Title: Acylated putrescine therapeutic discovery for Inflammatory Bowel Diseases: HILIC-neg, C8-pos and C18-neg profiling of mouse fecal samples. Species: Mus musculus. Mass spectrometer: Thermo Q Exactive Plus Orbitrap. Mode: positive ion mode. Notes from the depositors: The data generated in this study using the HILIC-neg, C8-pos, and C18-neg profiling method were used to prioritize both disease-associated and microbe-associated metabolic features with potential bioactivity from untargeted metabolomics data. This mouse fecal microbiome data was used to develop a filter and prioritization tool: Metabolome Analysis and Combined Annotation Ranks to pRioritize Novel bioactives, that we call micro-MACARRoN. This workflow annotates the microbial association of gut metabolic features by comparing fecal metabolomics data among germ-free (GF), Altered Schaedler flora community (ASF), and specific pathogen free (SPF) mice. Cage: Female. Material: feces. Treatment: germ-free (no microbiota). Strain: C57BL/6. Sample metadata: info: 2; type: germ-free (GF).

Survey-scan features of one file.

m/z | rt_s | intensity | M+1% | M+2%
844.688 | 551 | 3.3e6 | 58 | 18
866.670 | 552 | 2.9e6 | 56 | -
591.497 | 552 | 5.0e6 | - | -
592.500 | 553 | 1.9e6 | 21 | 4
728.560 | 554 | 1.9e6 | 46 | 13
693.564 | 555 | 1.7e6 | 41 | 10
824.659 | 555 | 2.9e6 | 51 | 15
788.617 | 555 | 1.9e7 | 49 | 14
752.560 | 555 | 4.2e6 | 47 | -
746.570 | 555 | 4.0e6 | 48 | 14
810.599 | 555 | 2.3e6 | 48 | -
617.512 | 559 | 1.6e7 | 40 | -
633.486 | 559 | 1.4e6 | 43 | 13
612.557 | 560 | 1.6e7 | 41 | 9
626.572 | 560 | 2.8e6 | 42 | 10
619.519 | 560 | 1.3e6 | - | -
854.670 | 560 | 3.8e6 | 50 | 16
832.688 | 560 | 3.4e6 | 51 | 18
643.528 | 567 | 2.2e7 | 43 | 10
638.573 | 567 | 1.9e7 | 44 | 10
652.588 | 567 | 3.0e6 | 44 | 10
659.502 | 567 | 2.1e6 | 43 | -
838.675 | 567 | 1.4e6 | 53 | 14
684.204 | 571 | 2.4e6 | 64 | 50
730.576 | 571 | 1.9e6 | 45 | 14
868.686 | 572 | 6.7e6 | 56 | 17
846.704 | 572 | 4.5e6 | 57 | 16
669.544 | 573 | 1.8e6 | 44 | 11
679.432 | 574 | 2.0e6 | 48 | 11
579.535 | 575 | 3.9e6 | 40 | 9
619.528 | 575 | 9.8e6 | 40 | -
628.588 | 575 | 1.5e6 | 41 | -
614.573 | 576 | 6.2e6 | 40 | 9
852.691 | 579 | 1.5e6 | 59 | 15
640.588 | 584 | 2.5e6 | 43 | 9
645.544 | 584 | 4.0e6 | 42 | 10
668.656 | 593 | 1.5e6 | 48 | 11
690.638 | 593 | 1.5e6 | 47 | 12
647.459 | 598 | 1.8e7 | 46 | 11
607.566 | 599 | 1.5e6 | 42 | -
648.562 | 599 | 1.9e6 | - | -
647.559 | 600 | 4.5e6 | - | -
642.604 | 601 | 2.8e6 | 43 | 10
861.659 | 604 | 1.6e6 | 59 | 19
758.223 | 606 | 1.4e6 | 67 | 53
837.659 | 612 | 4.4e6 | 55 | 17
832.704 | 612 | 2.5e6 | 57 | 20
650.645 | 617 | 5.9e6 | 46 | 12
672.627 | 617 | 2.5e6 | 47 | -
744.594 | 619 | 1.4e6 | 51 | 13
545.509 | 627 | 1.5e6 | 45 | 11
562.536 | 628 | 5.4e6 | 47 | 11
814.672 | 628 | 2.7e6 | 60 | 19
819.627 | 628 | 3.0e6 | 62 | 18
817.611 | 646 | 2.9e6 | 60 | 18
812.656 | 646 | 2.6e6 | 63 | 20
740.677 | 658 | 1.4e6 | 55 | 14
841.610 | 661 | 1.6e6 | 61 | 19
812.656 | 661 | 4.0e7 | 59 | 18
817.611 | 661 | 1.7e7 | 58 | 19
795.629 | 661 | 7.5e6 | 62 | 19
826.671 | 661 | 6.5e6 | 61 | 17
833.584 | 661 | 1.7e6 | 67 | 28
892.739 | 662 | 1.9e6 | 65 | 26
360.324 | 673 | 2.9e6 | - | -
894.756 | 676 | 1.8e7 | 62 | 20
899.711 | 676 | 8.8e6 | 65 | 21
908.771 | 676 | 1.9e6 | 66 | 21
915.684 | 676 | 1.5e6 | 63 | 27
768.708 | 678 | 1.5e6 | - | -
844.740 | 679 | 1.6e6 | 61 | 19
870.756 | 684 | 1.2e7 | 63 | 19
875.711 | 684 | 6.5e6 | 60 | 19
766.651 | 685 | 2.0e6 | 60 | 18
820.740 | 687 | 2.8e6 | 54 | 17
896.771 | 689 | 9.4e7 | 64 | 21
901.726 | 689 | 2.4e7 | 61 | 20
910.786 | 689 | 7.3e6 | 62 | 22
917.699 | 689 | 3.1e6 | 60 | -
846.755 | 692 | 6.9e6 | 57 | 18
851.711 | 692 | 3.1e6 | 60 | 20
682.650 | 693 | 2.7e6 | 54 | 13
687.605 | 693 | 1.6e6 | 47 | 12
801.695 | 695 | 1.7e6 | 50 | 16
796.739 | 696 | 5.2e6 | 56 | 15
894.701 | 696 | 1.4e6 | 40 | -
872.771 | 697 | 7.3e7 | 61 | 20
886.786 | 697 | 5.4e6 | 65 | 19
877.726 | 697 | 2.0e7 | 60 | 20
893.700 | 697 | 2.5e6 | - | -
880.717 | 698 | 6.0e6 | 67 | 21
885.674 | 698 | 1.4e6 | 84 | -
708.666 | 699 | 1.5e6 | - | -
847.658 | 699 | 1.5e6 | 56 | 18
822.756 | 701 | 4.4e6 | 61 | 18
226.180 | 702 | 2.3e6 | - | -
898.787 | 702 | 7.8e7 | 63 | 20
903.742 | 702 | 2.0e7 | 63 | 21
912.802 | 702 | 6.0e6 | 65 | 23
919.716 | 702 | 2.5e6 | 60 | 26
848.772 | 705 | 2.9e7 | 59 | 18
853.727 | 705 | 8.8e6 | 61 | 19
862.787 | 705 | 2.7e6 | 61 | 19
666.619 | 708 | 4.8e6 | 52 | 13
369.352 | 708 | 3.1e6 | 29 | 5
671.574 | 708 | 2.8e6 | 48 | 12
874.787 | 710 | 5.5e7 | 62 | 20
879.742 | 710 | 1.7e7 | 60 | 20
888.802 | 710 | 4.8e6 | - | -
895.716 | 710 | 2.2e6 | 57 | -
889.805 | 711 | 3.0e6 | - | -
824.771 | 713 | 2.0e7 | 56 | 18
692.635 | 713 | 6.0e6 | 52 | 14
829.726 | 713 | 5.5e6 | 57 | 18
697.590 | 713 | 2.9e6 | 54 | 14
395.368 | 713 | 2.4e6 | 31 | -
838.787 | 713 | 1.8e6 | 58 | 23
900.803 | 716 | 4.5e7 | 63 | 21
905.757 | 716 | 1.3e7 | 64 | 20
914.817 | 716 | 3.7e6 | 67 | 22
706.650 | 716 | 3.7e6 | 54 | 15
711.605 | 717 | 1.8e6 | 57 | 15
921.731 | 717 | 1.6e6 | 66 | -
409.383 | 717 | 3.6e6 | 32 | 6
850.787 | 719 | 2.1e7 | 57 | 19
680.635 | 719 | 7.2e6 | 48 | 14
855.742 | 719 | 6.6e6 | 60 | 18
864.802 | 719 | 2.0e6 | 60 | 21
383.367 | 719 | 4.2e6 | 29 | 5
685.590 | 719 | 3.2e6 | 50 | 13
926.818 | 720 | 2.3e6 | 60 | 23
876.803 | 725 | 2.2e7 | 62 | 20
881.758 | 725 | 9.0e6 | 64 | 20
890.818 | 725 | 2.1e6 | 64 | 21
369.352 | 725 | 1.8e6 | 31 | 4
720.666 | 729 | 2.5e6 | 54 | 15
725.621 | 729 | 1.5e6 | 55 | 16
423.399 | 729 | 2.3e6 | 36 | 6
907.773 | 730 | 6.7e6 | 66 | 21
902.818 | 730 | 1.9e7 | 64 | 20
694.650 | 730 | 1.7e7 | 54 | 14
397.383 | 730 | 1.0e7 | 32 | 5
708.666 | 730 | 3.1e6 | 51 | -
916.833 | 730 | 1.6e6 | 62 | 21
699.605 | 731 | 8.2e6 | 51 | 14
682.650 | 731 | 1.8e6 | 47 | 15
852.803 | 734 | 7.9e6 | 57 | 19
857.758 | 735 | 2.6e6 | 58 | 20
928.834 | 735 | 1.9e6 | 65 | 24
383.368 | 737 | 1.6e6 | 32 | 4
878.819 | 739 | 6.3e6 | 60 | 21
884.777 | 739 | 1.7e6 | 31 | 8
883.774 | 740 | 2.9e6 | - | -
696.666 | 743 | 3.6e6 | 51 | 14
701.621 | 744 | 3.1e6 | 54 | 14
904.834 | 746 | 4.4e6 | 68 | 20
909.789 | 746 | 2.4e6 | 59 | 18
397.383 | 750 | 3.9e6 | - | -
880.834 | 755 | 1.4e6 | 63 | 21
256.264 | 775 | 2.8e6 | - | -
237.075 | 797 | 1.4e6 | - | -
360.324 | 797 | 3.2e6 | - | -
242.212 | 811 | 5.7e6 | - | -
288.290 | 812 | 3.9e6 | - | -
369.384 | 812 | 1.8e6 | - | -
282.905 | 818 | 1.5e6 | - | -
